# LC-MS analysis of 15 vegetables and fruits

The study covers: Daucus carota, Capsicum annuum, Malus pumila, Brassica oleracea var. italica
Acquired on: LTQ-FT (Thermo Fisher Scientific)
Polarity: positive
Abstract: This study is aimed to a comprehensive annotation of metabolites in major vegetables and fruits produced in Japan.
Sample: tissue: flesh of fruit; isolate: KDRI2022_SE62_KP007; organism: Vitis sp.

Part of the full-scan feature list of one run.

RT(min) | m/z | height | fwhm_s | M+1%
97.36 | 668.606 | 1.3e4 | 142 | -
97.36 | 847.067 | 7.7e3 | 25 | -
97.40 | 642.588 | 5.4e3 | 11 | -
97.45 | 776.573 | 1.5e4 | 21 | -
97.50 | 653.520 | 1.5e4 | 72 | -
97.50 | 510.286 | 6.2e3 | 40 | -
97.50 | 408.224 | 4.3e3 | 16 | -
97.55 | 964.826 | 1.7e4 | 78 | -
97.55 | 613.692 | 1.4e4 | 69 | -
97.55 | 645.591 | 8.8e3 | 63 | -
97.55 | 436.254 | 5.6e3 | 14 | -
97.60 | 600.468 | 1.2e4 | 48 | -
97.60 | 864.527 | 1.1e4 | 23 | -
97.60 | 466.265 | 9.1e3 | 120 | -
97.60 | 329.160 | 8.3e3 | 16 | -
97.60 | 519.141 | 7.2e3 | 22 | -
97.63 | 674.479 | 1.5e4 | 27 | -
97.67 | 528.296 | 6.3e3 | 23 | -
97.70 | 254.089 | 8.0e3 | 13 | -
97.70 | 271.187 | 4.3e3 | 19 | -
97.74 | 820.510 | 8.9e3 | 13 | 65
97.74 | 500.272 | 6.6e3 | 18 | -
97.77 | 952.833 | 8.9e3 | 24 | -
97.77 | 570.463 | 6.1e3 | 47 | -
97.77 | 540.304 | 4.9e3 | 27 | -
97.81 | 962.244 | 1.5e4 | 58 | -
97.81 | 428.338 | 5.8e3 | 41 | -
97.86 | 732.548 | 1.8e4 | 28 | -
97.86 | 748.641 | 1.7e4 | 30 | -
97.89 | 556.447 | 1.1e4 | 51 | -
97.89 | 392.228 | 4.7e3 | 45 | -
97.98 | 785.589 | 1.1e4 | 50 | -
97.98 | 953.850 | 9.2e3 | 47 | -
97.98 | 269.258 | 8.8e3 | 13 | -
98.03 | 951.841 | 1.4e4 | 79 | -
98.03 | 598.345 | 4.4e3 | 25 | -
98.07 | 671.964 | 2.0e4 | 330 | -
98.07 | 470.263 | 7.9e3 | 77 | -
98.13 | 959.678 | 1.2e4 | 78 | -
98.18 | 512.417 | 7.4e3 | 16 | -
98.18 | 519.140 | 6.3e3 | 52 | -
98.18 | 746.571 | 4.7e3 | 16 | -
98.23 | 573.295 | 2.1e4 | 18 | 54
98.23 | 534.287 | 1.6e4 | 14 | -
98.23 | 559.280 | 1.5e4 | 20 | -
98.23 | 528.306 | 7.8e3 | 26 | -
98.23 | 670.716 | 6.4e3 | 22 | -
98.28 | 484.277 | 9.9e3 | 83 | -
98.28 | 537.532 | 8.4e3 | 42 | -
98.28 | 354.317 | 5.5e3 | 24 | -
98.40 | 839.165 | 1.1e4 | 50 | -
98.46 | 658.522 | 7.5e3 | 21 | -
98.46 | 653.509 | 6.8e3 | 33 | -
98.46 | 496.279 | 5.5e3 | 39 | -
98.51 | 748.642 | 2.1e4 | 22 | -
98.51 | 526.437 | 4.4e3 | 21 | -
98.54 | 281.248 | 5.9e3 | 86 | -
98.54 | 428.339 | 5.9e3 | 44 | -
98.54 | 536.166 | 5.6e3 | 35 | -
98.59 | 612.645 | 2.0e4 | 52 | -
98.59 | 427.378 | 1.6e4 | 87 | -
98.59 | 847.064 | 9.9e3 | 49 | -
98.59 | 359.261 | 5.3e3 | 53 | -
98.64 | 663.464 | 6.6e3 | 38 | -
98.68 | 669.612 | 4.6e3 | 21 | -
98.73 | 967.413 | 1.3e4 | 47 | -
98.73 | 750.981 | 7.1e3 | 22 | -
98.73 | 653.501 | 6.4e3 | 11 | -
98.73 | 452.253 | 5.6e3 | 40 | -
98.76 | 670.714 | 7.3e3 | 30 | -
98.76 | 450.270 | 6.7e3 | 69 | -
98.76 | 966.136 | 6.3e3 | 23 | -
98.81 | 542.320 | 3.9e3 | 20 | -
98.87 | 953.857 | 1.1e4 | 49 | -
98.87 | 602.337 | 6.2e3 | 106 | -
98.87 | 510.293 | 5.4e3 | 30 | -
98.87 | 414.231 | 5.2e3 | 20 | -
98.93 | 528.307 | 6.7e3 | 27 | -
98.93 | 583.438 | 6.5e3 | 20 | -
98.97 | 537.533 | 9.4e3 | 58 | -
98.97 | 391.285 | 9.1e3 | 42 | -
98.97 | 482.259 | 6.6e3 | 24 | -
98.97 | 324.207 | 6.3e3 | 44 | -
99.01 | 785.582 | 9.1e3 | 28 | -
99.01 | 448.257 | 6.1e3 | 27 | -
99.07 | 463.131 | 1.4e4 | 20 | -
99.07 | 570.464 | 8.2e3 | 23 | -
99.07 | 414.236 | 6.1e3 | 42 | -
99.07 | 426.234 | 5.4e3 | 29 | -
99.07 | 267.269 | 5.0e3 | 62 | -
99.07 | 338.341 | 4.8e3 | 18 | -
99.07 | 600.376 | 4.4e3 | 15 | -
99.11 | 962.242 | 1.7e4 | 53 | -
99.11 | 412.254 | 4.4e3 | 15 | -
99.14 | 468.281 | 7.3e3 | 107 | -
99.14 | 271.189 | 5.2e3 | 40 | -
99.14 | 542.307 | 4.7e3 | 20 | -
99.18 | 959.679 | 1.1e4 | 24 | -
99.18 | 368.577 | 6.7e3 | 28 | -
99.21 | 953.846 | 1.3e4 | 25 | -
99.21 | 645.592 | 1.2e4 | 74 | -
99.27 | 759.576 | 6.2e3 | 42 | -
99.32 | 657.567 | 7.6e3 | 66 | -
99.32 | 366.213 | 3.2e3 | 23 | -
99.38 | 1124.112 | 8.2e3 | 27 | -
99.38 | 484.272 | 7.2e3 | 21 | -
99.42 | 570.459 | 1.3e4 | 37 | -
99.42 | 938.863 | 1.2e4 | 74 | -
99.42 | 310.310 | 1.1e4 | 32 | -
99.42 | 642.579 | 9.4e3 | 72 | -
99.42 | 562.957 | 8.0e3 | 40 | -
99.42 | 484.400 | 7.0e3 | 118 | -
99.42 | 392.226 | 4.6e3 | 27 | -
99.42 | 544.292 | 3.7e3 | 16 | -
99.47 | 394.899 | 8.0e3 | 23 | -
99.47 | 510.292 | 7.3e3 | 18 | -
99.47 | 653.492 | 5.5e3 | 44 | -
99.47 | 746.565 | 5.5e3 | 18 | -
99.53 | 283.283 | 1.3e4 | 36 | -
99.53 | 834.620 | 7.9e3 | 15 | -
99.53 | 556.294 | 4.5e3 | 35 | -
99.56 | 954.871 | 5.4e3 | 12 | -
99.56 | 522.302 | 4.4e3 | 21 | -
99.59 | 513.421 | 7.2e3 | 20 | -
99.67 | 495.390 | 9.7e3 | 20 | -
99.67 | 533.350 | 7.0e3 | 15 | -
99.73 | 526.430 | 1.2e4 | 69 | -
99.73 | 517.370 | 6.2e3 | 20 | -
99.78 | 654.583 | 1.6e4 | 63 | -
99.78 | 254.089 | 8.7e3 | 56 | -
99.78 | 669.615 | 7.0e3 | 20 | -
99.78 | 965.811 | 6.8e3 | 26 | 89
99.83 | 937.866 | 1.2e4 | 26 | -
99.83 | 542.312 | 6.0e3 | 20 | -
99.89 | 428.337 | 7.7e3 | 63 | -
99.89 | 482.255 | 6.2e3 | 29 | -
99.89 | 646.582 | 5.0e3 | 24 | -
100.07 | 451.362 | 1.4e4 | 11 | -
100.07 | 671.553 | 9.9e3 | 47 | -
100.11 | 526.285 | 8.8e3 | 21 | -
100.16 | 758.572 | 1.9e4 | 49 | -
100.16 | 482.405 | 1.6e4 | 30 | -
100.16 | 676.382 | 8.4e3 | 67 | -
100.21 | 959.676 | 1.4e4 | 23 | -
100.21 | 632.346 | 1.1e4 | 40 | -
100.21 | 586.342 | 9.6e3 | 27 | -
100.21 | 669.600 | 8.8e3 | 60 | -
100.21 | 450.275 | 8.5e3 | 36 | -
100.21 | 346.285 | 8.2e3 | 61 | -
100.26 | 424.364 | 2.2e4 | 13 | -
100.26 | 426.233 | 1.3e4 | 81 | -
100.32 | 537.534 | 1.4e4 | 35 | -
100.32 | 524.303 | 1.4e4 | 40 | -
100.32 | 717.534 | 1.4e4 | 55 | -
100.32 | 602.342 | 1.1e4 | 51 | -
100.32 | 380.230 | 5.9e3 | 30 | -
100.38 | 391.286 | 1.0e4 | 73 | -
100.38 | 494.292 | 8.7e3 | 32 | -
100.38 | 297.244 | 8.0e3 | 27 | -
100.43 | 363.310 | 1.8e4 | 11 | -
100.43 | 846.061 | 1.5e4 | 27 | -
100.43 | 528.306 | 1.1e4 | 50 | -
100.43 | 785.595 | 9.5e3 | 22 | -
100.43 | 452.289 | 9.3e3 | 21 | -
100.43 | 390.213 | 4.8e3 | 24 | -
100.47 | 466.266 | 1.3e4 | 85 | -
100.47 | 436.253 | 7.6e3 | 37 | -
100.52 | 658.517 | 2.2e4 | 27 | -
100.52 | 839.169 | 1.5e4 | 73 | -
100.52 | 392.226 | 6.9e3 | 16 | -
100.56 | 674.480 | 2.1e4 | 57 | -
100.61 | 657.569 | 1.5e4 | 20 | -
100.61 | 344.316 | 1.5e4 | 13 | -
100.68 | 540.296 | 1.2e4 | 23 | -
100.83 | 1073.306 | 1.4e4 | 35 | -
100.89 | 690.430 | 1.6e4 | 12 | -
100.89 | 542.316 | 9.0e3 | 56 | -
100.93 | 663.454 | 1.6e4 | 35 | -
100.93 | 510.296 | 1.3e4 | 22 | -
100.93 | 500.276 | 1.2e4 | 58 | -
100.93 | 616.358 | 1.0e4 | 45 | -
100.93 | 438.238 | 6.7e3 | 23 | -
100.99 | 658.523 | 1.4e4 | 31 | -
101.04 | 586.342 | 1.4e4 | 19 | -
101.10 | 847.062 | 1.6e4 | 41 | -
101.10 | 584.322 | 1.1e4 | 22 | -
101.17 | 528.299 | 1.3e4 | 63 | -
101.25 | 571.464 | 1.3e4 | 26 | -
101.25 | 506.297 | 1.1e4 | 52 | -
101.25 | 239.212 | 9.0e3 | 33 | -
101.25 | 574.309 | 8.5e3 | 25 | -
101.28 | 632.349 | 1.3e4 | 23 | -
101.32 | 547.361 | 1.4e4 | 51 | -
101.36 | 484.275 | 1.6e4 | 116 | -
101.41 | 669.612 | 1.4e4 | 41 | -
101.47 | 846.065 | 1.5e4 | 31 | -
101.52 | 565.375 | 9.9e3 | 32 | -
101.52 | 463.263 | 9.6e3 | 20 | -
101.52 | 671.545 | 8.9e3 | 39 | -
101.64 | 547.356 | 1.3e4 | 24 | -
101.64 | 482.259 | 1.1e4 | 42 | -
101.64 | 702.538 | 1.1e4 | 16 | -
101.64 | 955.854 | 9.0e3 | 22 | -
101.68 | 470.264 | 1.2e4 | 86 | -
101.72 | 438.228 | 7.6e3 | 25 | -
101.76 | 592.549 | 2.1e4 | 17 | -
101.76 | 454.267 | 1.1e4 | 79 | -
101.76 | 749.418 | 1.1e4 | 31 | -
101.76 | 966.819 | 1.0e4 | 38 | -
101.76 | 466.272 | 9.3e3 | 17 | -
101.76 | 965.815 | 8.7e3 | 24 | -
101.80 | 959.677 | 2.2e4 | 137 | -
101.80 | 500.273 | 1.1e4 | 14 | -
101.84 | 558.310 | 1.1e4 | 35 | -
101.88 | 1287.162 | 1.8e4 | 31 | -
101.88 | 341.248 | 5.2e3 | 16 | -
101.92 | 676.380 | 9.4e3 | 19 | -
101.92 | 574.310 | 8.4e3 | 23 | -
101.92 | 480.273 | 7.2e3 | 14 | -
101.99 | 421.352 | 1.0e4 | 21 | -
102.04 | 1265.150 | 1.6e4 | 23 | -
102.04 | 484.401 | 1.3e4 | 23 | -
102.04 | 748.518 | 7.9e3 | 16 | -
102.07 | 410.239 | 1.6e4 | 154 | -
102.07 | 602.339 | 9.2e3 | 11 | -
102.11 | 484.279 | 1.3e4 | 14 | -
102.11 | 998.287 | 1.1e4 | 25 | -
102.15 | 1266.126 | 1.3e4 | 25 | -
102.18 | 570.460 | 1.5e4 | 9 | -
102.18 | 694.632 | 1.2e4 | 39 | -
102.18 | 454.263 | 9.2e3 | 24 | -
102.29 | 1265.112 | 1.7e4 | 44 | -
102.29 | 658.571 | 1.2e4 | 47 | -
102.29 | 343.265 | 8.9e3 | 23 | -
102.34 | 526.433 | 1.6e4 | 13 | -
102.34 | 485.285 | 1.2e4 | 27 | -
102.39 | 615.792 | 2.1e4 | 191 | -
102.39 | 568.337 | 1.0e4 | 40 | -
102.45 | 651.624 | 1.5e4 | 33 | -
102.45 | 670.707 | 1.3e4 | 50 | -
102.50 | 596.584 | 1.1e4 | 67 | -
102.54 | 566.379 | 1.4e4 | 18 | -
102.59 | 967.807 | 1.0e4 | 24 | -
102.59 | 524.304 | 8.8e3 | 45 | -
102.66 | 590.389 | 1.5e4 | 21 | -
102.66 | 955.867 | 1.5e4 | 63 | -
102.74 | 239.212 | 1.1e4 | 67 | -
102.79 | 646.585 | 1.3e4 | 30 | -
102.79 | 338.342 | 1.3e4 | 131 | -
102.85 | 401.289 | 1.2e4 | 50 | -
102.85 | 664.445 | 1.1e4 | 67 | -
102.90 | 528.296 | 1.1e4 | 41 | -
102.90 | 596.571 | 7.6e3 | 32 | -
102.97 | 613.687 | 2.2e4 | 42 | -
102.97 | 751.774 | 1.9e4 | 140 | -
102.97 | 1127.621 | 1.3e4 | 28 | -
102.97 | 391.283 | 1.3e4 | 116 | -
102.97 | 513.304 | 9.7e3 | 17 | -
103.09 | 642.571 | 2.1e4 | 57 | -
103.09 | 566.370 | 1.8e4 | 28 | -
103.09 | 749.427 | 1.4e4 | 77 | -
103.13 | 674.482 | 2.2e4 | 207 | -
103.13 | 427.377 | 1.3e4 | 71 | -
103.13 | 471.367 | 1.2e4 | 66 | -
103.17 | 562.952 | 1.9e4 | 53 | -
103.22 | 428.336 | 1.8e4 | 62 | -
103.22 | 656.574 | 1.6e4 | 43 | -
103.31 | 657.574 | 1.9e4 | 32 | -
103.31 | 966.119 | 1.3e4 | 43 | -
103.36 | 484.401 | 2.2e4 | 91 | -
103.36 | 198.185 | 1.9e4 | 154 | -
103.36 | 955.865 | 1.3e4 | 21 | -
103.36 | 745.525 | 1.1e4 | 26 | -
103.41 | 452.396 | 2.0e4 | 21 | -
103.41 | 646.586 | 1.2e4 | 21 | -
103.47 | 1253.161 | 2.2e4 | 21 | -
103.51 | 651.629 | 2.2e4 | 80 | -
103.57 | 463.268 | 1.1e4 | 47 | -
103.62 | 839.158 | 1.4e4 | 29 | -
103.62 | 268.272 | 1.1e4 | 32 | -
103.66 | 310.311 | 2.0e4 | 36 | -
103.66 | 568.549 | 1.4e4 | 89 | -
103.66 | 698.609 | 1.3e4 | 79 | -
103.70 | 1120.612 | 1.7e4 | 21 | -
103.70 | 873.172 | 1.5e4 | 21 | -
103.77 | 694.632 | 1.5e4 | 85 | -
103.77 | 454.267 | 7.4e3 | 14 | -
103.81 | 427.381 | 1.1e4 | 32 | -
103.85 | 1286.177 | 2.0e4 | 22 | -
103.85 | 904.280 | 1.7e4 | 12 | -
103.85 | 614.391 | 1.6e4 | 62 | -
103.85 | 847.064 | 1.5e4 | 75 | -
103.85 | 338.345 | 9.7e3 | 24 | -
103.89 | 871.172 | 1.9e4 | 19 | -
103.89 | 878.290 | 1.6e4 | 14 | 83
103.89 | 905.275 | 1.6e4 | 16 | -
103.92 | 664.453 | 1.9e4 | 50 | -
104.01 | 610.568 | 1.9e4 | 17 | -
104.01 | 519.291 | 1.1e4 | 15 | -
104.10 | 564.879 | 1.7e4 | 39 | -
104.10 | 522.318 | 1.4e4 | 31 | -
104.17 | 457.350 | 1.4e4 | 26 | -
104.26 | 542.317 | 1.6e4 | 54 | -
104.26 | 642.532 | 1.2e4 | 29 | -
104.26 | 464.289 | 1.2e4 | 47 | -
104.26 | 408.259 | 1.1e4 | 28 | -
104.35 | 524.306 | 1.6e4 | 58 | -
104.35 | 422.381 | 1.2e4 | 23 | -
104.35 | 436.254 | 1.1e4 | 43 | -
104.35 | 428.249 | 1.1e4 | 43 | -
104.42 | 764.534 | 2.2e4 | 45 | -
104.42 | 271.188 | 2.0e4 | 63 | -
104.42 | 538.323 | 1.6e4 | 56 | -
104.42 | 572.332 | 1.2e4 | 39 | -
104.42 | 504.321 | 1.1e4 | 26 | -
104.42 | 422.239 | 9.2e3 | 53 | -
104.48 | 464.283 | 1.8e4 | 60 | -
104.48 | 256.264 | 1.8e4 | 19 | -
104.48 | 406.243 | 1.4e4 | 33 | -
104.48 | 584.488 | 1.3e4 | 30 | -
104.53 | 712.475 | 2.1e4 | 34 | -
104.53 | 468.281 | 1.8e4 | 58 | -
104.53 | 498.291 | 1.6e4 | 56 | -
104.53 | 520.309 | 1.2e4 | 40 | -
104.53 | 438.269 | 1.1e4 | 54 | -
104.53 | 540.451 | 7.5e3 | 39 | -
104.53 | 432.264 | 5.8e3 | 40 | -
104.59 | 526.320 | 2.0e4 | 49 | -
104.59 | 763.509 | 1.7e4 | 38 | -
104.59 | 394.242 | 9.7e3 | 27 | -
104.67 | 967.420 | 2.1e4 | 47 | -
104.67 | 424.255 | 1.9e4 | 52 | -
104.67 | 480.281 | 1.8e4 | 53 | -
104.67 | 674.479 | 1.7e4 | 58 | -
104.67 | 482.293 | 1.6e4 | 58 | -
104.67 | 508.311 | 1.5e4 | 51 | -
104.67 | 839.168 | 1.5e4 | 68 | -
104.67 | 510.306 | 1.3e4 | 39 | -
104.67 | 412.254 | 1.3e4 | 49 | -
104.67 | 528.301 | 1.2e4 | 30 | -
104.67 | 440.249 | 1.2e4 | 19 | -
104.67 | 448.255 | 7.4e3 | 38 | -
104.74 | 486.291 | 1.2e4 | 49 | -
104.74 | 450.269 | 1.2e4 | 53 | -
104.74 | 496.279 | 1.1e4 | 34 | -
104.91 | 494.295 | 1.2e4 | 58 | -
104.98 | 610.568 | 2.2e4 | 35 | -
105.28 | 253.086 | 1.7e4 | 28 | -
105.28 | 843.095 | 1.3e4 | 16 | -
105.28 | 324.207 | 7.1e3 | 34 | -
105.28 | 1124.119 | 5.9e3 | 30 | -
105.28 | 562.072 | 3.3e3 | 29 | -
105.34 | 610.566 | 9.2e3 | 20 | -
105.34 | 479.710 | 5.3e3 | 11 | -
105.42 | 937.860 | 6.8e3 | 43 | -
105.55 | 281.050 | 3.0e3 | 22 | -
105.55 | 189.864 | 1.9e3 | 13 | -
105.83 | 299.061 | 3.2e3 | 32 | -
105.95 | 964.828 | 2.2e3 | 14 | -
105.95 | 611.612 | 9.8e2 | 14 | -
106.19 | 613.688 | 2.0e4 | 17 | -
106.19 | 610.571 | 1.5e4 | 9 | -
106.19 | 615.794 | 1.3e4 | 9 | -
106.19 | 959.686 | 1.2e4 | 12 | -
106.19 | 674.483 | 1.2e4 | 12 | -
106.35 | 967.412 | 1.8e4 | 12 | -
106.35 | 846.069 | 1.8e4 | 12 | 67
106.35 | 610.572 | 1.3e4 | 9 | -
106.35 | 615.791 | 1.2e4 | 9 | -
106.38 | 964.829 | 1.8e3 | 19 | -
